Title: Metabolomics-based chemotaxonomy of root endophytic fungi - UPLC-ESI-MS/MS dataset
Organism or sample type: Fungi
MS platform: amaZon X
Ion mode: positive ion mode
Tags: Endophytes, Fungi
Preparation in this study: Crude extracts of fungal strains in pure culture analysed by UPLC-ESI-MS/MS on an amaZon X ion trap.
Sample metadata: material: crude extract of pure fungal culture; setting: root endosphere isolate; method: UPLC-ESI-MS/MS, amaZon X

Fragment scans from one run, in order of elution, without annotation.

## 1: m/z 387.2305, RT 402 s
strong (>30%): 247.128 369.161
medium (5-30%): 248.120 341.177 370.150
weak (<5%): 163.010 229.108 245.054 351.109 367.111 371.116

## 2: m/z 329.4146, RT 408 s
strong (>30%): 293.147 311.163
medium (5-30%): 105.108 123.089 141.032 145.093 147.128 183.084 187.104 189.122 233.124 237.098 251.128 255.127 265.162 269.095 273.122 275.151 283.131 287.124 294.133 312.164

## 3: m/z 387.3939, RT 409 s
strong (>30%): 229.108
medium (5-30%): 163.009 230.141 247.160 369.163 370.140
weak (<5%): 248.087 309.237 341.193 371.054

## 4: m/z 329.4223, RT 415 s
strong (>30%): 293.149 311.142
medium (5-30%): 145.118 147.119 159.053 185.109 187.122 189.129 201.130 209.124 237.105 247.131 253.077 255.108 265.162 269.139 273.114 275.141 283.200 287.094 294.198 312.139

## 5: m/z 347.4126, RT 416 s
strong (>30%): 329.176
medium (5-30%): 311.185 330.166
weak (<5%): 187.182 189.161 247.102 273.149 293.225 312.199

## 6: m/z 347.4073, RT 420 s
strong (>30%): 329.170
medium (5-30%): 311.172 330.152
weak (<5%): 187.174 189.123 201.167 219.129 221.113 273.154 293.196 312.141

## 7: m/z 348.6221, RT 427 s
strong (>30%): 203.099 221.086 251.136 329.170 331.152
medium (5-30%): 123.101 147.106 185.099 209.196 211.099 215.084 217.167 222.143 223.096 225.126 233.133 265.197 277.156 295.176 311.193 313.210 330.158

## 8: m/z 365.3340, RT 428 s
strong (>30%): 329.175 345.141 346.192 347.169
medium (5-30%): 177.158 187.192 189.063 191.103 219.057 221.114 223.144 249.089 289.106 293.154 305.091 310.177 311.156 327.178 328.199 330.179 348.168
weak (<5%): 203.164

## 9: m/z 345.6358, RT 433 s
strong (>30%): 287.141 309.151 327.141
medium (5-30%): 123.096 145.111 187.173 203.111 217.120 251.098 269.164 281.195 288.133 291.137 299.157 310.151 328.160 329.179
weak (<5%): 147.100 185.088 205.108 249.132 317.231

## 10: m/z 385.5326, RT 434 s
strong (>30%): 163.020 227.115 367.124
medium (5-30%): 228.103 229.099 247.083 339.169 368.163 369.096
weak (<5%): 164.001 213.116 245.081 270.209 301.991 315.034 327.172 366.166 375.147

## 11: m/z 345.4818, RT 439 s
strong (>30%): 287.097 309.125 327.140
medium (5-30%): 123.111 145.141 147.089 203.096 205.150 251.163 267.112 281.166 288.090 291.131 299.172 310.198 328.102
weak (<5%): 183.062 187.096 217.058 249.102 253.079 269.070

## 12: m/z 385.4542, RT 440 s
strong (>30%): 162.997 227.080 367.145
medium (5-30%): 228.084 229.111 245.101 247.098 330.141 339.118 368.130 369.136 376.237
weak (<5%): 237.039 271.050 273.143 313.187 323.147 341.127 348.182 350.166 350.679 351.188

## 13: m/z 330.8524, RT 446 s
strong (>30%): 295.166 311.139 313.153
medium (5-30%): 145.136 147.118 187.168 189.174 201.178 203.123 207.130 221.109 235.165 237.102 239.113 251.110 253.176 273.112 275.126 283.206 285.190 293.184 312.166

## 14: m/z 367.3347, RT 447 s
strong (>30%): 227.082 329.159 331.173 347.224 349.166
medium (5-30%): 162.983 201.135 228.057 311.180 312.001 330.130 332.224 339.126 348.221 350.029 350.257
weak (<5%): 203.119 205.188 212.063 237.125 247.083 259.125

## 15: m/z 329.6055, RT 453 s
strong (>30%): 293.112 311.152
medium (5-30%): 147.113 187.136 189.110 201.101 203.113 227.104 247.100 249.086 251.106 255.104 265.128 269.130 273.114 283.197 287.135 293.243 294.134 310.128 312.193 313.164

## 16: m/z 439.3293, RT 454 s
strong (>30%): 403.193 419.220 421.240
medium (5-30%): 189.046 231.064 251.057 263.104 265.139 267.106 279.159 281.115 283.102 309.151 311.177 323.225 351.154 353.234 369.192 393.232 411.311 420.210 422.260

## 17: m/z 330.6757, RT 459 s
strong (>30%): 189.155 293.144 295.148 311.164 313.176
medium (5-30%): 119.114 147.101 187.172 191.132 201.097 203.068 219.144 221.071 235.097 237.089 251.114 253.137 273.176 275.170 277.179 283.143 312.149

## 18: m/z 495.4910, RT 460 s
strong (>30%): 387.170
medium (5-30%): 317.090 329.081 388.162 425.134 437.148 477.156 479.180
weak (<5%): 207.147 318.041 329.215 330.067 377.232 389.137 396.133 426.201 437.906 438.147 439.192 451.197 465.199 476.261

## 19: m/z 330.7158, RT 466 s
strong (>30%): 295.182 313.176
medium (5-30%): 187.136 189.167 191.163 221.103 253.127 277.181 293.163 311.186 314.131
weak (<5%): 147.126 159.052 201.189 203.143 247.106 251.116 269.172 273.135 275.172 296.187 312.186

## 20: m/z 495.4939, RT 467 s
strong (>30%): 387.183 477.217 479.210
medium (5-30%): 317.102 355.204 357.168 365.146 381.179 388.148 389.197 395.135 409.236 425.141 427.106 435.272 437.226 451.255 459.255 461.157 467.252 476.251 478.261

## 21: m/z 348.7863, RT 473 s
strong (>30%): 313.177 329.189 331.190
medium (5-30%): 189.172 191.152 221.092 223.106 295.180 311.163 330.187
weak (<5%): 147.083 187.150 203.103 249.118 253.125 257.138 277.115 289.169 293.180 312.330 314.175 332.188

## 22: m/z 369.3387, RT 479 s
strong (>30%): 229.109
medium (5-30%): 163.007 230.141
weak (<5%): 351.163

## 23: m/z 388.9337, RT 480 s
strong (>30%): 163.021 247.124 353.169 369.154 371.180
medium (5-30%): 229.120 231.167 248.105 341.167 343.239 351.125 352.189 370.193 372.168
weak (<5%): 198.109 249.117 275.159 323.205 342.319 354.068 356.215 361.268

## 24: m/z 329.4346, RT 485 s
strong (>30%): 293.111 311.160
medium (5-30%): 109.115 119.093 145.076 147.139 187.112 189.175 201.126 209.094 221.103 237.103 247.102 251.073 255.122 269.159 273.115 274.105 275.145 283.138 287.110 312.169

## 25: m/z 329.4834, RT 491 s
strong (>30%): 293.135 311.158
medium (5-30%): 119.095 145.101 147.112 187.133 189.118 197.106 199.082 201.150 213.138 221.098 237.079 247.059 251.091 255.109 265.113 269.164 273.102 274.085 294.130 312.191

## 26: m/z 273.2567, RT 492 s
strong (>30%): 195.112 213.036 214.036 215.140 237.109 243.132 255.149
medium (5-30%): 120.084 128.084 189.084 203.098 209.022 212.112 225.084 228.952 231.002 240.942 241.149 241.990 253.038 254.231 258.022

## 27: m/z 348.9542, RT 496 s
strong (>30%): 203.082 221.111 251.119 313.173 329.175 331.175
medium (5-30%): 123.104 185.121 197.130 209.146 213.083 215.144 217.153 222.087 233.144 252.130 265.150 277.175 295.139 314.192 330.210 332.205

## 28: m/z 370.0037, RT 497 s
strong (>30%): 162.991 229.103 231.140
medium (5-30%): 230.163
weak (<5%): 209.102 351.251

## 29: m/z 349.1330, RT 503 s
strong (>30%): 221.053 329.172
medium (5-30%): 185.095 187.200 189.154 203.114 223.064 251.160 293.172 295.193 311.166 313.210 330.154 331.190
weak (<5%): 123.102 147.091 171.092 207.201 253.159 265.235 271.191 314.190

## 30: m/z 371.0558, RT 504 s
strong (>30%): 229.104 231.098
medium (5-30%): 163.011 230.107 258.956 351.173
weak (<5%): 164.135 227.083 232.038 251.147 260.018 269.991 308.209 325.264 333.219 353.092 354.031

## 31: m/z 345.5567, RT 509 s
strong (>30%): 287.125 309.128 327.152
medium (5-30%): 123.074 145.098 147.101 161.103 187.077 203.073 205.094 217.198 251.101 253.179 267.171 269.101 281.144 288.158 291.124 299.256 310.168 328.136 329.176

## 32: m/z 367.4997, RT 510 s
strong (>30%): 163.025 227.093
medium (5-30%): 228.059 229.124 266.991 289.116 330.156 351.178
weak (<5%): 164.053 172.209 237.116 261.934 262.104 268.022 281.334 293.146 294.211 329.729 339.240 349.178 357.086

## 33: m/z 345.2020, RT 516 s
strong (>30%): 187.138 283.146 287.146 293.166 309.167 311.172 325.205 327.135
medium (5-30%): 145.108 147.101 189.086 201.124 235.133 237.096 251.105 253.119 261.161 269.238 291.140 312.149 326.206 328.150

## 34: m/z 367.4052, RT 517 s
strong (>30%): 163.000 227.077
medium (5-30%): 213.161 214.194 228.088 330.136 348.131 349.183
weak (<5%): 170.116 180.084 212.909 229.173 245.119 246.133 287.297 293.086 294.079 311.161 312.053 321.188 331.272 336.960

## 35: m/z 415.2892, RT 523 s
strong (>30%): 119.117
medium (5-30%): 120.162 126.974 133.060 247.062 259.042 277.077 279.130 295.072 397.044 397.243
weak (<5%): 117.095 145.018 151.117 171.099 228.242 259.937 324.116 330.741 395.294 398.177 399.086

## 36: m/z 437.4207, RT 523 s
strong (>30%): 189.042 229.138 281.147 282.140 283.132 303.065 309.150 391.111 403.271 407.248 418.207 419.201 421.265
medium (5-30%): 225.163 227.151 265.168 293.052 295.247 351.166 361.180 390.147 420.201

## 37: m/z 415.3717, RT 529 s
strong (>30%): 119.049 209.026 295.073 371.189 397.139
medium (5-30%): 120.119 127.073 133.025 165.085 197.147 208.780 247.034 253.099 257.222 259.024 273.046 277.130 325.200 355.062 356.180 383.041 396.224

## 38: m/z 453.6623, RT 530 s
strong (>30%): 417.194 424.259 435.177
medium (5-30%): 187.079 241.077 243.069 249.168 277.135 278.098 279.091 280.132 281.126 299.117 361.161 399.228 406.195 416.218 418.174 419.209 434.232 436.199 437.182

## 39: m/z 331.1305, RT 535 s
strong (>30%): 295.159 313.189
medium (5-30%): 185.078 187.164 189.192 191.121 221.082 223.118 239.103 253.100 257.150 275.167 277.151 296.186 314.179
weak (<5%): 161.112 203.173 225.076 235.105 249.013 267.150 271.260

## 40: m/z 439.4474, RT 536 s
strong (>30%): 421.233 422.227
medium (5-30%): 173.084 191.077 265.135 267.123 281.124 283.143 284.089 285.177 293.208 295.100 309.086 311.215 365.226 393.219 403.198 404.255 420.250 423.300
weak (<5%): 225.171 381.256

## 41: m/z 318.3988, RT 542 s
strong (>30%): 282.272 300.270
medium (5-30%): 265.312 270.267 283.222 301.269
weak (<5%): 252.229 264.237 271.326

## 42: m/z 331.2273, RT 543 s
strong (>30%): 293.201 311.143 313.205
medium (5-30%): 147.125 161.080 185.091 187.141 189.086 191.235 201.102 221.073 223.144 241.110 251.058 253.108 269.122 273.068 283.138 287.142 294.178 295.152 312.186

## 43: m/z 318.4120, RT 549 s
strong (>30%): 282.251 300.236
medium (5-30%): 265.221 283.242 301.212
weak (<5%): 109.143 149.116 165.087 173.030 177.134 199.203 231.066 240.144 245.149 252.192 254.300 261.241 263.091 264.311 270.297 298.208 299.114

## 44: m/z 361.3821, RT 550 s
strong (>30%): 311.137 325.198 329.174 343.178
medium (5-30%): 187.162 189.149 191.058 203.158 233.126 251.112 265.219 269.093 283.177 293.174 297.179 301.210 312.102 315.163 326.167 328.152 342.253 344.142

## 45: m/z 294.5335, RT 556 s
strong (>30%): 264.300 276.218 277.185
medium (5-30%): 105.087 107.090 119.153 120.910 133.121 137.112 145.165 147.090 149.052 182.092 199.043 233.221 239.085 247.197 253.160 265.287 266.165 267.138 276.319

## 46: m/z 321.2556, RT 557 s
strong (>30%): 179.100 303.182
medium (5-30%): 109.059 123.085 133.137 135.013 137.128 147.087 165.097 173.080 180.127 191.102 193.140 205.124 223.143 235.204 261.194 265.141 275.288 283.190 285.059 301.281

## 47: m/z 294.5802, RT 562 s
strong (>30%): 264.245 275.151 276.221 277.121
medium (5-30%): 105.084 135.012 147.097 149.108 161.210 165.196 183.035 188.985 189.202 194.176 211.053 213.272 215.117 233.075 251.093 253.128 265.128 277.284

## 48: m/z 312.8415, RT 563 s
strong (>30%): 293.186 294.235 295.159
medium (5-30%): 145.080 175.106 251.156 254.022 267.171 277.167
weak (<5%): 161.103 166.084 185.065 225.094 229.014 235.126 253.192 255.066 259.318 270.114 271.127 275.180 285.177

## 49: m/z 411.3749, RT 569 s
strong (>30%): 271.113
medium (5-30%): 147.077 163.038 272.136 351.154
weak (<5%): 119.119 189.159 211.121 352.132 391.174

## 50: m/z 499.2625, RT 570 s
strong (>30%): 341.229 385.160 387.173 481.228
medium (5-30%): 229.150 275.069 342.180 357.210 359.175 367.080 369.208 388.187 395.186 435.159 436.215 437.256 452.101 464.233 479.207 480.249 482.292 483.283

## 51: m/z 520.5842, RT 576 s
strong (>30%): 184.040 502.301
medium (5-30%): 185.017 503.272
weak (<5%): 504.328

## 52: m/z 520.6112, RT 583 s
strong (>30%): 184.060 502.299
medium (5-30%): 185.036 503.283
weak (<5%): 293.040 385.187 404.022 423.237 479.135 483.167 501.230 504.091 504.301

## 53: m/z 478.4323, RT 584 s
strong (>30%): 337.243 460.253
medium (5-30%): 275.028 338.275 459.255 461.235 462.237
weak (<5%): 221.102 331.100 339.232 371.180 393.173 408.255 416.344 417.255 426.275 431.219 433.140 437.240 441.295 444.191 460.847

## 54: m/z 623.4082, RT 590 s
strong (>30%): 621.333
medium (5-30%): 349.110 369.029 419.148 423.190 456.400 465.284 469.166 477.223 495.201 551.188 552.223 569.202 577.260 578.223 588.267 592.355 604.306 605.074 605.481 606.390 607.144

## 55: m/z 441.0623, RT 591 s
strong (>30%): 277.187 283.165 383.230 395.302 405.250 421.301 423.216
medium (5-30%): 165.008 227.126 271.095 284.121 285.185 297.138 321.173 327.150 339.172 365.203 384.217 393.215 403.242 422.233 424.240

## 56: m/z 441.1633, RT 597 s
strong (>30%): 395.281 421.268 423.245
medium (5-30%): 227.104 277.255 281.127 283.134 284.152 285.095 297.151 299.128 325.212 351.251 365.190 383.223 393.225 396.272 403.212 405.272 406.184 422.227 424.237

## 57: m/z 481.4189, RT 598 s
strong (>30%): 275.082 341.233
medium (5-30%): 160.990 229.135 276.077 342.238 343.189 367.120 369.151 444.218 462.178 463.211 464.210
weak (<5%): 215.197 227.112 277.101 368.199 370.131 417.107 446.209 452.254 465.173

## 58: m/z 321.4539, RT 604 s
strong (>30%): 179.154 265.159 303.228
medium (5-30%): 121.119 123.110 137.150 167.136 180.117 187.157 191.143 205.099 243.210 251.148 253.253 261.178 266.112 285.162 304.235
weak (<5%): 119.132 165.111 235.126 257.166

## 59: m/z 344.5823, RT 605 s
strong (>30%): 120.141 300.291 326.131 327.116
medium (5-30%): 102.030 121.060 145.012 147.177 155.027 163.075 165.065 226.990 240.014 240.277 247.096 267.095 281.155 283.240 287.057 297.303 301.932 325.172

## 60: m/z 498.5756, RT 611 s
strong (>30%): 480.329
medium (5-30%): 236.109 371.226 481.325
weak (<5%): 144.108 446.183 482.323
